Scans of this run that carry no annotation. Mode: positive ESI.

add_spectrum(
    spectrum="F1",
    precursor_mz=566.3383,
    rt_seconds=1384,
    productMz=[425.296, 548.311, 425.907, 547.456, 341.332, 184.051, 464.383],
    h=[100, 27, 4, 4, 4, 1, 1]
)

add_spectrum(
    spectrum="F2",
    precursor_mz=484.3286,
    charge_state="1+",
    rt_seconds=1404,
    productMz=[343.311, 341.304, 342.308, 312.318, 310.307, 184.073, 97.101, 106.851, 367.709, 186.933, 110.104, 104.858],
    h=[100, 29, 19, 3, 3, 3, 2, 2, 2, 2, 2, 2]
)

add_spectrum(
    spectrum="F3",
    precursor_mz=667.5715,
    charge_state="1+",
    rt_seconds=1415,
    productMz=[649.408, 607.247, 249.132, 505.243, 328.263, 465.225, 435.320, 383.195, 276.126, 329.107, 507.490, 650.398, 526.775, 467.538, 591.504, 598.324, 631.307, 485.201],
    h=[100, 79, 46, 45, 38, 35, 33, 30, 24, 23, 22, 21, 18, 17, 16, 15, 12, 11]
)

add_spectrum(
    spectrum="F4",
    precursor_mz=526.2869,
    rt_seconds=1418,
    productMz=[526.288, 465.235, 167.980, 483.246, 470.122, 185.990, 106.050, 341.304],
    h=[100, 98, 23, 3, 2, 2, 1, 1]
)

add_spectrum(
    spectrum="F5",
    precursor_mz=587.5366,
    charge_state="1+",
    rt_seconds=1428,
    productMz=[569.414, 570.315, 396.307, 545.487, 447.469, 489.481, 341.310, 446.371, 342.251, 551.190, 507.481, 527.406, 319.145, 311.105, 305.937, 529.467, 472.405, 320.012],
    h=[100, 57, 46, 32, 25, 24, 21, 18, 15, 14, 14, 13, 11, 11, 11, 10, 9, 9]
)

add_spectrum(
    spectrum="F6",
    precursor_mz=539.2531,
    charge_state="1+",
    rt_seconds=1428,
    productMz=[483.149, 158.974, 230.976, 253.003, 174.927, 130.947, 484.061, 140.965, 143.983, 287.195, 389.164, 144.994],
    h=[100, 34, 29, 15, 9, 3, 2, 2, 1, 1, 1, 1]
)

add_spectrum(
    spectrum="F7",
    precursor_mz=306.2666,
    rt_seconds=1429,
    productMz=[306.265, 277.783, 107.001, 103.015],
    h=[100, 7, 6, 5]
)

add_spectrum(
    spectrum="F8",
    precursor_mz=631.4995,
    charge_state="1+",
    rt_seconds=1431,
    productMz=[613.368, 293.220, 265.297, 589.506, 341.378, 414.153, 291.229, 382.251, 575.855, 588.430, 275.233, 557.609, 267.330, 237.301, 329.217, 456.769, 603.721, 490.351],
    h=[100, 54, 50, 44, 42, 40, 35, 29, 25, 24, 23, 23, 23, 21, 18, 18, 18, 17]
)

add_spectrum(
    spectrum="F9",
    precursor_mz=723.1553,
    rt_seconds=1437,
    productMz=[705.425, 704.500, 624.564, 625.588, 666.516, 652.537, 663.452, 679.446, 678.600, 580.589, 581.582, 454.160, 467.110, 441.375, 438.361, 184.016, 309.147, 582.712],
    h=[100, 64, 56, 49, 39, 28, 21, 15, 14, 14, 14, 11, 11, 11, 10, 10, 10, 9]
)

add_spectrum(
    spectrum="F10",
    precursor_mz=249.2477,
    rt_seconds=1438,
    productMz=[136.166, 150.125, 179.063, 193.185, 178.151, 165.143, 206.259, 122.088, 166.098, 231.124, 192.175, 138.072, 134.920, 108.117, 110.011, 139.105, 149.176, 137.174],
    h=[100, 100, 97, 92, 85, 72, 62, 56, 47, 44, 43, 42, 41, 31, 26, 20, 11, 5]
)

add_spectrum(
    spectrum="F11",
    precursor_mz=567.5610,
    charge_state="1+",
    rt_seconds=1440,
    productMz=[426.443, 567.553, 549.425, 495.546, 531.427, 525.337, 515.535, 558.453, 455.207, 469.381, 425.362, 554.409, 509.410, 512.207, 507.165, 235.027, 393.328, 185.015],
    h=[100, 75, 57, 19, 17, 12, 9, 9, 8, 7, 7, 6, 6, 6, 6, 5, 5, 4]
)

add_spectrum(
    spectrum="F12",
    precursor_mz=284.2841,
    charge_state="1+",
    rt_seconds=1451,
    productMz=[267.300, 249.197, 228.214, 247.267, 213.181, 150.117, 178.138, 96.103, 182.200, 185.212, 163.109, 114.131, 137.026],
    h=[100, 31, 7, 6, 2, 2, 2, 2, 2, 1, 1, 1, 1]
)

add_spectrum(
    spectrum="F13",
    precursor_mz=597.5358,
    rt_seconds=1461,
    productMz=[597.541, 367.284, 339.243, 579.539, 525.910, 339.965, 536.173, 510.317, 317.049, 574.149, 541.369, 499.449, 561.427, 493.055, 347.280, 580.247, 444.542, 428.696],
    h=[100, 55, 15, 4, 3, 3, 2, 2, 2, 2, 2, 2, 2, 2, 1, 1, 1, 1]
)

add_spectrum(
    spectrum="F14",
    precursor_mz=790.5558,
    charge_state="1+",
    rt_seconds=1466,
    productMz=[790.551, 772.447, 649.507, 773.219, 754.459, 747.387, 703.472, 760.981, 437.255, 606.183, 419.295, 732.205, 478.247, 528.599, 676.281, 628.323, 705.189, 731.573],
    h=[100, 42, 23, 21, 16, 15, 15, 11, 9, 8, 8, 8, 7, 7, 7, 6, 6, 5]
)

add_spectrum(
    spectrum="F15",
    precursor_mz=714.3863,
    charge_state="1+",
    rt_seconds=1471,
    productMz=[524.351, 590.538, 695.669, 627.336, 572.501, 573.869, 670.327, 378.317, 658.346, 304.276, 270.216, 671.607, 682.645, 374.974, 663.748, 514.360, 475.175, 458.107],
    h=[100, 98, 93, 74, 71, 58, 55, 50, 50, 49, 44, 44, 39, 38, 35, 34, 30, 29]
)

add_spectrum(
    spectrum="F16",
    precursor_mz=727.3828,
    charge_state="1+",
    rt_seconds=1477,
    productMz=[628.557, 184.063, 708.495, 629.349, 684.563, 614.371, 670.376, 667.354, 710.823, 291.357, 410.445, 647.631, 644.310, 427.894, 638.368, 213.200, 642.974, 709.644],
    h=[100, 37, 33, 32, 18, 18, 12, 10, 10, 9, 9, 9, 9, 8, 7, 7, 7, 7]
)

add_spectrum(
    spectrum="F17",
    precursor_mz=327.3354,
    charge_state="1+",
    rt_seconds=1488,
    productMz=[281.205, 250.969, 282.179, 267.280, 253.278, 280.113, 309.269, 123.016, 171.084, 225.212],
    h=[100, 87, 34, 27, 19, 19, 12, 12, 5, 4]
)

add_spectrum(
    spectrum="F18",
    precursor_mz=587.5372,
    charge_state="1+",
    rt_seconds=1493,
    productMz=[545.379, 489.473, 531.354, 392.240, 569.464, 570.539, 447.376, 532.280, 549.191, 443.383, 559.317, 482.271, 446.496, 435.444, 540.455, 439.298, 502.069, 323.942],
    h=[100, 84, 63, 60, 42, 30, 24, 19, 13, 12, 10, 8, 7, 6, 6, 6, 6, 6]
)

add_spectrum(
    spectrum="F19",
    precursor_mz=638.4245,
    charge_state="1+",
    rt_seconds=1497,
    productMz=[582.238, 526.180, 354.190, 353.187, 582.316, 581.239, 525.177, 393.086, 372.120, 394.089, 337.022, 298.084, 165.031, 470.119, 558.416, 194.021, 218.117, 338.027],
    h=[100, 38, 28, 22, 17, 14, 12, 12, 10, 9, 8, 8, 8, 5, 5, 5, 5, 4]
)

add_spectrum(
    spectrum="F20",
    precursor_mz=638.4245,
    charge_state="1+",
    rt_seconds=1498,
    productMz=[582.264, 581.371, 638.430, 526.263, 354.240, 583.282, 353.153, 525.266, 489.257],
    h=[100, 18, 12, 4, 3, 3, 2, 2, 1]
)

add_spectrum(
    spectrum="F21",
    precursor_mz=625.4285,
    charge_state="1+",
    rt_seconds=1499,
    productMz=[406.265, 407.227, 540.523, 596.202, 271.212, 541.433, 397.448, 243.190, 269.219, 387.376, 585.433, 565.109, 199.041, 402.885, 555.503, 471.164, 193.117, 339.379],
    h=[100, 69, 27, 25, 25, 24, 23, 22, 18, 14, 14, 13, 13, 12, 10, 8, 7, 7]
)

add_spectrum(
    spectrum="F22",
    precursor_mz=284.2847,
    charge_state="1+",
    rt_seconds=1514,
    productMz=[267.234, 266.223, 249.234, 248.214, 247.224, 171.121, 164.142, 185.150, 165.208, 192.174, 157.146, 265.224, 178.154, 228.232, 199.160, 129.129, 143.153, 200.147],
    h=[100, 56, 48, 32, 7, 4, 3, 3, 3, 3, 3, 3, 3, 3, 3, 2, 2, 2]
)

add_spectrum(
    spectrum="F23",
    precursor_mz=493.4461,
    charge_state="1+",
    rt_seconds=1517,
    productMz=[421.423, 475.423, 476.204, 375.283, 457.282, 343.291, 437.208, 207.210, 391.338, 408.282, 410.861, 225.100, 341.358, 437.812, 378.367, 415.459, 300.113, 283.168],
    h=[100, 71, 37, 24, 22, 20, 19, 15, 12, 11, 10, 10, 9, 9, 9, 8, 7, 7]
)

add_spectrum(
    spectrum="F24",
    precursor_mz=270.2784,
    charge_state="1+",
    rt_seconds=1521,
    productMz=[102.080, 186.192, 144.115, 233.251, 83.104, 57.011, 240.163, 87.087, 200.154, 130.037],
    h=[100, 70, 51, 37, 24, 22, 20, 18, 16, 12]
)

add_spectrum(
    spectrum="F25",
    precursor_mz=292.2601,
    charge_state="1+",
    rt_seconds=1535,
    productMz=[292.261, 275.200, 274.217, 222.162, 151.112, 177.127, 274.181, 193.006, 138.842, 125.012],
    h=[100, 5, 2, 2, 2, 2, 1, 1, 1, 1]
)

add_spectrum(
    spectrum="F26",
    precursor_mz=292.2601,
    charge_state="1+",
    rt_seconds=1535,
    productMz=[274.119, 275.233, 257.124, 236.289, 170.210, 222.188, 163.071, 273.322, 247.109, 193.131, 176.033, 189.218, 151.092, 138.138, 180.189, 162.194, 166.086, 137.116],
    h=[100, 96, 81, 41, 26, 24, 18, 17, 16, 15, 14, 11, 11, 11, 11, 10, 10, 8]
)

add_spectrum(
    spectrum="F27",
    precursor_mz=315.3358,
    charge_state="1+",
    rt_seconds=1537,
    productMz=[297.237, 269.198, 241.161, 205.142, 285.982, 297.943, 187.140, 255.224, 219.086, 231.135, 189.136, 85.082, 246.848, 209.077, 185.094, 259.112, 273.107, 245.969],
    h=[100, 44, 37, 33, 29, 20, 18, 18, 16, 15, 14, 13, 13, 12, 11, 11, 11, 10]
)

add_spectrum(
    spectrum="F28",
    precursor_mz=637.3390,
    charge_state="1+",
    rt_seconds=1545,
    productMz=[353.188, 581.281, 637.342, 525.221, 165.031, 297.125, 241.062, 581.193, 525.150, 229.098, 393.086, 239.083, 469.156],
    h=[100, 95, 87, 26, 15, 13, 8, 4, 3, 3, 2, 2, 2]
)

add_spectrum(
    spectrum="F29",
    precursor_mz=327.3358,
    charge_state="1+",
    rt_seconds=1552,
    productMz=[250.925, 281.171, 309.285, 267.335, 263.217, 253.211, 310.167, 133.141, 197.243, 143.132, 299.237, 122.917, 137.094, 269.175, 109.047, 282.256, 273.098, 239.141],
    h=[100, 82, 37, 15, 11, 9, 8, 8, 6, 6, 6, 6, 5, 5, 5, 4, 4, 4]
)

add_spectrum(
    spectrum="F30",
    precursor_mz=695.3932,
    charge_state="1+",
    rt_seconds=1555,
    productMz=[597.546, 678.365, 575.303, 677.416, 584.563, 184.162, 637.285, 544.682, 679.091, 274.274, 428.212, 478.683, 303.155, 373.318, 248.969, 638.435, 411.435, 438.285],
    h=[100, 61, 57, 52, 42, 41, 39, 37, 36, 31, 28, 26, 25, 23, 23, 22, 21, 21]
)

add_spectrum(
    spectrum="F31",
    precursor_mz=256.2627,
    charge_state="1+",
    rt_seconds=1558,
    productMz=[102.015, 237.792, 116.115, 198.159, 172.134, 140.174, 100.043, 214.227, 221.109, 191.125, 206.765, 182.096, 219.221, 130.074],
    h=[100, 75, 68, 39, 38, 37, 35, 29, 25, 23, 23, 20, 20, 11]
)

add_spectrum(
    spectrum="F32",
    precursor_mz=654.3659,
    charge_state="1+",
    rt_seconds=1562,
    productMz=[599.327, 543.299, 637.905, 371.377, 173.116, 557.543, 315.252, 217.174, 561.459, 470.035, 397.032, 511.998, 361.234, 539.360, 601.384, 271.301, 297.200, 273.002],
    h=[100, 24, 17, 13, 10, 8, 7, 7, 6, 5, 5, 5, 5, 5, 5, 4, 4, 4]
)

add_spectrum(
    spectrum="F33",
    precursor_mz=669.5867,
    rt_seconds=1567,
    productMz=[613.348, 652.132, 651.209, 654.813, 611.547, 223.167, 557.250, 626.850, 338.275, 386.041, 652.775, 449.360, 484.695, 572.470, 267.269, 612.319, 413.384, 554.550],
    h=[100, 45, 41, 34, 30, 24, 24, 23, 21, 20, 20, 19, 19, 16, 16, 15, 14, 14]
)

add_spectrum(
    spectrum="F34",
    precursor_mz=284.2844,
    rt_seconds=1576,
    productMz=[267.227, 266.225, 249.214, 248.227, 247.254, 199.131, 214.206, 136.128, 165.171, 157.097, 164.139, 178.221, 185.234, 142.119, 143.056, 213.203, 150.080, 111.072],
    h=[100, 59, 54, 32, 8, 4, 3, 3, 3, 3, 3, 3, 2, 2, 2, 2, 2, 2]
)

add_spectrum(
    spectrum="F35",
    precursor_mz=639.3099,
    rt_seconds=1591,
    productMz=[639.312, 394.089, 393.086, 395.092, 337.024, 338.027, 147.117, 339.028, 450.152, 148.120, 451.154, 260.992, 583.248, 527.187, 470.121, 471.123, 526.184, 582.245],
    h=[100, 11, 8, 7, 3, 3, 2, 2, 1, 1, 1, 1, 1, 1, 1, 1, 1, 1]
)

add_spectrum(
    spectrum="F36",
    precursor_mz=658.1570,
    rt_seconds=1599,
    productMz=[145.901, 560.564, 389.208, 463.226, 370.132, 345.322, 482.910, 535.281, 243.084, 559.470, 435.438, 641.306, 316.141, 281.200, 416.280, 227.205, 373.202, 303.975],
    h=[100, 80, 67, 67, 60, 59, 59, 55, 51, 46, 46, 40, 37, 36, 29, 19, 19, 14]
)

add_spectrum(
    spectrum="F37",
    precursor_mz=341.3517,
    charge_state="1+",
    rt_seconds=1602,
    productMz=[323.336, 269.073, 267.163, 285.356, 313.291, 326.095, 324.171, 325.090, 281.284, 136.964, 208.994, 152.180, 241.056, 305.253, 212.205, 101.076, 299.111, 112.095],
    h=[100, 58, 31, 28, 26, 22, 19, 19, 12, 11, 11, 11, 9, 8, 8, 8, 8, 7]
)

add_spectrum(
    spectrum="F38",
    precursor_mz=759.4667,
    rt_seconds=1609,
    productMz=[524.279, 630.232, 468.226, 219.100, 686.206, 741.482, 217.144, 742.458, 605.591, 574.320, 281.025, 628.900, 504.129, 701.547, 699.546, 503.089, 674.339, 716.936],
    h=[100, 71, 36, 24, 17, 14, 10, 10, 10, 6, 5, 5, 5, 4, 4, 3, 3, 3]
)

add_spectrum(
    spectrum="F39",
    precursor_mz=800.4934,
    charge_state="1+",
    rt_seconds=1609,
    productMz=[184.073, 221.083, 739.383, 395.315, 341.304, 562.351, 659.412, 124.076, 204.057, 602.041, 562.107, 545.731, 549.606, 450.490, 693.217, 432.073, 350.230, 649.252],
    h=[100, 57, 42, 22, 21, 21, 18, 14, 12, 7, 7, 7, 7, 6, 6, 6, 6, 6]
)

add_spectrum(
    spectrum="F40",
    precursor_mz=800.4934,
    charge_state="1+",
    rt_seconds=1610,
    productMz=[782.415, 562.408, 741.506, 783.346, 239.048, 757.509, 670.483, 768.588, 765.208, 780.351, 221.023, 698.443, 660.424, 702.644, 764.571, 183.967, 544.344, 592.809],
    h=[100, 55, 12, 7, 7, 6, 6, 5, 5, 5, 5, 4, 4, 4, 4, 4, 3, 3]
)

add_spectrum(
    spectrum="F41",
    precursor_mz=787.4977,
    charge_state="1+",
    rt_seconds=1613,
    productMz=[769.488, 503.186, 689.663, 548.181, 646.415, 726.178, 566.193, 702.551, 549.413, 458.261, 781.520, 643.259, 487.072, 688.117, 727.525, 505.565, 693.788, 225.994],
    h=[100, 53, 50, 40, 37, 35, 35, 33, 31, 28, 27, 23, 21, 20, 19, 19, 18, 17]
)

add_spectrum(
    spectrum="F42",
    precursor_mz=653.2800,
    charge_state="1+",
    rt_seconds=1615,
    productMz=[597.220, 541.158, 653.282, 329.097, 409.064, 99.026, 485.095, 385.160, 353.000, 147.117, 255.024, 273.034, 311.087, 465.127],
    h=[100, 60, 39, 17, 15, 5, 5, 4, 3, 2, 1, 1, 1, 1]
)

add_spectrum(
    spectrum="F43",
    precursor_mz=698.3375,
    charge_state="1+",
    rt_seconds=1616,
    productMz=[599.536, 679.621, 617.579, 642.704, 653.489, 508.161, 465.526, 191.135, 601.502, 414.259, 476.901, 573.564, 665.712, 662.678, 640.593, 623.590, 494.657, 598.462],
    h=[100, 23, 18, 17, 16, 14, 13, 12, 11, 9, 9, 7, 7, 7, 7, 7, 7, 6]
)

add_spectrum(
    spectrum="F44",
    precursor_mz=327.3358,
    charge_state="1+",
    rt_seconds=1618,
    productMz=[271.190, 250.952, 309.220, 281.325, 253.287, 109.052, 137.070, 97.061, 95.112, 123.084, 125.128, 139.150, 291.140, 235.215, 83.041, 153.126, 151.104, 268.182],
    h=[100, 93, 67, 64, 58, 30, 25, 21, 20, 18, 12, 12, 11, 10, 10, 10, 10, 9]
)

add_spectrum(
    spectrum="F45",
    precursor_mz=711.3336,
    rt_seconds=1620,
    productMz=[613.359, 587.585, 693.641, 377.114, 669.436, 378.305, 538.358, 667.361, 624.354, 626.191, 652.455, 537.609, 706.125, 447.213, 441.265, 614.540, 487.496, 657.695],
    h=[100, 92, 91, 55, 46, 41, 41, 41, 39, 37, 36, 30, 30, 29, 28, 26, 21, 18]
)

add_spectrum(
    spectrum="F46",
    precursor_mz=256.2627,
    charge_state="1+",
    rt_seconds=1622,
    productMz=[88.100, 239.286, 214.274, 220.983, 196.142, 194.193, 113.024, 130.138, 95.119, 146.182, 143.935, 200.108, 152.114, 192.019, 149.011, 142.186, 184.223],
    h=[100, 37, 34, 21, 21, 20, 19, 19, 18, 14, 14, 8, 7, 6, 6, 6, 5]
)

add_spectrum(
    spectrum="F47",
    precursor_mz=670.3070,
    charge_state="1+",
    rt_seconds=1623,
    productMz=[573.549, 501.532, 654.316, 465.319, 341.756, 613.552, 543.520, 503.398, 625.730, 598.589, 263.231, 298.255, 612.668, 628.412, 258.107, 527.514, 627.099, 155.186],
    h=[100, 67, 58, 57, 54, 50, 45, 43, 41, 39, 38, 35, 33, 32, 28, 28, 28, 26]
)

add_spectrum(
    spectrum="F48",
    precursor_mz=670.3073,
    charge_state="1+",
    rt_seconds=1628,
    productMz=[653.304, 611.599, 652.530, 604.500, 651.614, 354.339, 520.380, 230.232, 550.689, 588.197, 629.052, 245.014, 598.392, 386.288, 171.121, 404.206, 377.220, 542.370],
    h=[100, 29, 19, 18, 17, 16, 14, 14, 13, 12, 12, 12, 12, 10, 10, 9, 9, 8]
)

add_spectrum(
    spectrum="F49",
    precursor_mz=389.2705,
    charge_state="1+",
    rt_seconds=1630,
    productMz=[372.298, 306.222, 206.048, 371.216, 167.144, 247.207, 250.278, 170.094, 315.285, 379.118, 124.100, 204.114, 279.237, 353.434, 235.038, 263.240, 257.967, 343.415],
    h=[100, 54, 35, 14, 8, 7, 7, 6, 6, 5, 3, 3, 3, 2, 2, 2, 2, 2]
)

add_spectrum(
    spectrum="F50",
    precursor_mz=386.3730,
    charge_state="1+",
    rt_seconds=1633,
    productMz=[204.057, 368.339, 370.230, 191.083, 344.900, 229.104, 311.823, 184.880, 179.083, 237.055],
    h=[100, 38, 35, 27, 27, 27, 26, 24, 23, 23]
)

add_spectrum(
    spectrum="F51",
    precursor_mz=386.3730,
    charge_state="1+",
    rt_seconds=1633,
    productMz=[329.214, 368.111, 330.128, 331.086, 180.052, 319.254, 303.216, 326.160, 369.438, 205.182, 314.264, 313.199, 288.000, 160.939, 350.236],
    h=[100, 56, 43, 40, 35, 34, 34, 30, 18, 15, 13, 11, 9, 7, 7]
)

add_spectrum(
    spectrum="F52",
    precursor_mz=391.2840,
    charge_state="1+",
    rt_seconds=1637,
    productMz=[308.265, 374.398, 208.077, 373.780, 221.266, 259.121, 279.343, 305.360, 170.143, 235.198, 363.307, 195.093, 327.315, 241.176, 335.295, 219.014, 225.130, 350.099],
    h=[100, 91, 49, 17, 9, 9, 8, 8, 8, 5, 5, 5, 5, 5, 5, 4, 4, 4]
)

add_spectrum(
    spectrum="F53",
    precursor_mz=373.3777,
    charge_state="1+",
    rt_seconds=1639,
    productMz=[357.137, 340.177, 341.184, 187.097, 298.129, 371.266, 199.060, 111.044, 128.953, 140.044, 115.002, 343.283, 282.908, 221.050, 237.187, 205.176, 345.988, 203.875],
    h=[100, 6, 5, 5, 4, 3, 3, 2, 2, 2, 2, 2, 2, 2, 2, 2, 2, 2]
)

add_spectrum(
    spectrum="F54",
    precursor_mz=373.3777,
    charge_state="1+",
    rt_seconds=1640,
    productMz=[355.245, 227.163, 308.221, 315.853, 328.976, 187.221, 340.205, 246.070, 326.974, 337.283, 317.141, 357.187, 169.112, 253.141, 263.198, 365.065, 213.145, 145.048],
    h=[100, 89, 49, 43, 40, 36, 36, 29, 26, 24, 21, 20, 20, 19, 18, 16, 16, 16]
)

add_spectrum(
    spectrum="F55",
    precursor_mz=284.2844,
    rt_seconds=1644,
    productMz=[267.214, 249.217, 266.213, 248.221, 247.267, 185.122, 228.117, 150.166, 227.264, 213.196, 164.182, 129.089, 165.092, 214.251, 111.124, 199.154, 157.169, 179.187],
    h=[100, 52, 50, 28, 7, 4, 3, 3, 3, 3, 3, 3, 3, 2, 2, 2, 2, 2]
)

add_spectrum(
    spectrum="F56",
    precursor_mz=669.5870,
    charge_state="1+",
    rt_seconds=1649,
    productMz=[613.276, 614.407, 558.318, 652.451, 559.282, 583.886, 379.356, 369.022, 473.209, 257.209, 247.896, 475.225, 386.406, 339.352, 374.062, 340.275, 402.971, 385.134],
    h=[100, 42, 15, 12, 9, 8, 8, 7, 6, 6, 5, 5, 4, 4, 3, 3, 3, 3]
)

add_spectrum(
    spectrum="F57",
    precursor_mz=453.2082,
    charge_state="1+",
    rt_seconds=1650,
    productMz=[408.056, 325.335, 435.415, 411.314, 395.253, 327.200, 436.402, 397.151, 393.291, 417.421, 409.153, 434.244, 357.444, 335.069, 277.127, 421.225, 191.046, 267.278],
    h=[100, 50, 44, 26, 21, 19, 18, 16, 16, 14, 13, 12, 12, 12, 11, 11, 10, 10]
)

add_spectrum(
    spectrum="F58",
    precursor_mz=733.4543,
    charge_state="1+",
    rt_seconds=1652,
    productMz=[184.073, 191.143, 185.076, 128.954, 116.066, 428.880, 197.816, 349.229, 620.124, 481.303, 219.000, 326.998, 251.095, 519.231, 91.903, 171.055],
    h=[100, 43, 15, 10, 7, 7, 7, 6, 6, 6, 6, 6, 6, 6, 5, 5]
)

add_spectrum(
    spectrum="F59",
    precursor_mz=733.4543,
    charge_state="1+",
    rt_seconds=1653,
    productMz=[716.560, 691.550, 635.577, 184.039, 648.195, 715.379, 607.400, 677.142, 647.180, 281.034, 636.409, 685.897, 300.741, 527.552, 581.199, 489.560, 594.387, 293.114],
    h=[100, 55, 44, 34, 25, 23, 22, 21, 18, 17, 15, 15, 13, 13, 12, 12, 10, 10]
)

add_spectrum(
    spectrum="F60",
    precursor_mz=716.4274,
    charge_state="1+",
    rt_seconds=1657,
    productMz=[410.163, 207.044, 548.260, 660.274, 604.307, 285.155, 508.347, 510.307, 191.181, 547.614, 151.085, 165.029, 698.557, 546.295, 179.172, 452.907, 398.175, 685.573],
    h=[100, 53, 51, 49, 18, 12, 10, 10, 7, 6, 6, 6, 6, 5, 4, 3, 3, 3]
)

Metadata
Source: Mus musculus
MS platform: LTQ Orbitrap Velos
Method: LC-MS/MS lipidomics, positive mode, C18 150 mm
Strain: C57BL/6J
Treatment: West Nile virus E218A mutant
Material: brain cortex
Extract: MPLEx chloroform/methanol, lipid phase
Time: 6 days
Dataset: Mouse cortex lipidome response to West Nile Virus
